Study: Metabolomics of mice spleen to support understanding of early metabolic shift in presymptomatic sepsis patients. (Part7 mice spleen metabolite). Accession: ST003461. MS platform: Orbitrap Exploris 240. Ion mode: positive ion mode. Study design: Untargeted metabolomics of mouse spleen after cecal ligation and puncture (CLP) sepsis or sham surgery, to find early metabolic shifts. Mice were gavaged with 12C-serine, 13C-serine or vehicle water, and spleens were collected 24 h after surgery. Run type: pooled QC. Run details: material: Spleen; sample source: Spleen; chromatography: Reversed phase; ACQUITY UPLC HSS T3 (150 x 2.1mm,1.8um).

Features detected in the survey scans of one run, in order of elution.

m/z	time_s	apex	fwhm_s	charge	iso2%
852.961	299	9.6e5	3	2	-
427.234	299	6.7e5	3	-	-
426.984	299	6.3e5	3	-	-
359.240	299	6.1e5	3	-	-
368.229	299	5.1e5	3	-	-
260.161	300	1.2e6	3	-	-
397.220	300	1.2e6	2	-	-
291.119	300	1.1e6	2	-	-
136.076	300	8.7e5	3	-	-
273.108	300	8.2e5	2	-	-
225.121	300	6.8e5	2	-	-
248.653	300	5.3e5	3	-	-
315.166	300	5.0e5	4	-	-
222.076	300	3.8e5	3	-	-
879.921	300	3.5e5	5	-	-
263.124	301	2.4e6	3	-	-
448.277	301	1.6e6	2	-	-
126.066	301	1.1e6	3	-	-
793.973	301	7.6e5	3	2	-
794.224	301	7.2e5	4	-	-
635.782	301	6.1e5	3	-	-
733.269	301	5.9e5	3	-	-
320.182	301	5.9e5	3	-	-
336.096	301	5.6e5	3	-	-
402.246	301	5.3e5	4	-	-
529.652	301	4.0e5	3	-	-
338.182	301	3.9e5	3	-	-
628.660	301	3.9e5	3	-	-
628.803	301	3.6e5	3	-	-
628.517	301	3.1e5	3	-	-
498.255	301	2.9e5	3	-	-
879.720	301	2.8e5	5	-	-
247.111	301	2.8e6	3	1	-
157.097	301	2.0e6	3	-	-
635.380	301	1.1e6	3	-	-
635.581	301	9.6e5	3	-	-
635.180	301	6.3e5	4	-	-
340.198	301	5.7e5	3	-	-
70.065	301	5.3e5	4	-	-
284.101	301	5.1e5	3	-	-
147.076	301	5.1e5	3	-	-
793.723	301	4.2e5	3	1	-
635.982	301	4.1e5	3	-	-
365.192	301	3.3e5	2	-	-
733.101	301	3.0e5	6	2	-
326.182	302	1.5e6	3	1	-
441.209	302	1.1e6	3	-	-
436.272	302	9.5e5	3	2	-
359.265	302	7.9e5	3	-	-
387.271	303	2.3e6	3	1	-
514.226	303	1.5e6	2	-	-
359.240	303	8.6e5	3	-	-
347.229	303	6.5e5	3	-	-
459.293	303	4.6e5	3	-	-
437.251	303	4.3e5	3	-	-
317.219	303	3.2e5	3	-	-
745.203	303	3.1e5	2	2	-
383.204	303	3.0e5	3	-	-
596.564	303	2.8e5	3	-	-
262.165	303	2.5e6	3	1	-
529.225	303	1.4e6	3	-	-
370.208	303	1.4e6	3	1	-
659.378	303	9.9e5	3	2	-
187.108	303	8.0e5	3	-	-
460.288	303	5.0e5	2	-	-
369.013	303	4.4e5	3	-	-
153.066	303	4.4e5	3	-	-
138.043	303	4.2e5	3	-	-
398.203	303	3.7e5	3	-	-
596.363	303	2.8e5	3	-	-
745.453	303	2.8e5	3	-	-
258.145	304	1.3e6	4	1	-
412.249	304	1.3e6	3	2	-
307.044	304	1.1e6	4	1	-
540.848	304	1.0e6	3	2	-
310.176	304	9.3e5	8	1	-
638.410	304	5.6e5	2	1	-
359.193	304	4.8e5	3	-	-
416.287	304	4.2e5	2	-	-
388.255	304	3.6e5	3	-	-
478.270	304	3.3e5	2	2	-
319.709	305	2.7e6	3	2	-
201.123	305	2.6e6	3	1	-
217.118	305	1.5e6	3	-	-
587.351	305	1.3e6	3	2	-
417.246	305	9.0e5	4	-	-
544.382	305	5.8e5	3	-	-
391.903	305	5.1e5	3	-	-
492.334	305	4.2e5	3	-	-
427.266	305	2.6e6	3	2	-
274.176	305	1.8e6	4	1	-
345.225	305	1.5e6	3	1	-
437.772	305	1.0e6	3	2	-
391.719	305	9.9e5	3	-	-
223.118	305	8.1e5	16	1	-
272.694	305	5.9e5	3	-	-
307.122	305	5.8e5	2	-	-
199.144	305	5.1e5	5	-	-
501.266	305	3.6e5	3	-	-
292.184	305	3.3e5	3	-	-
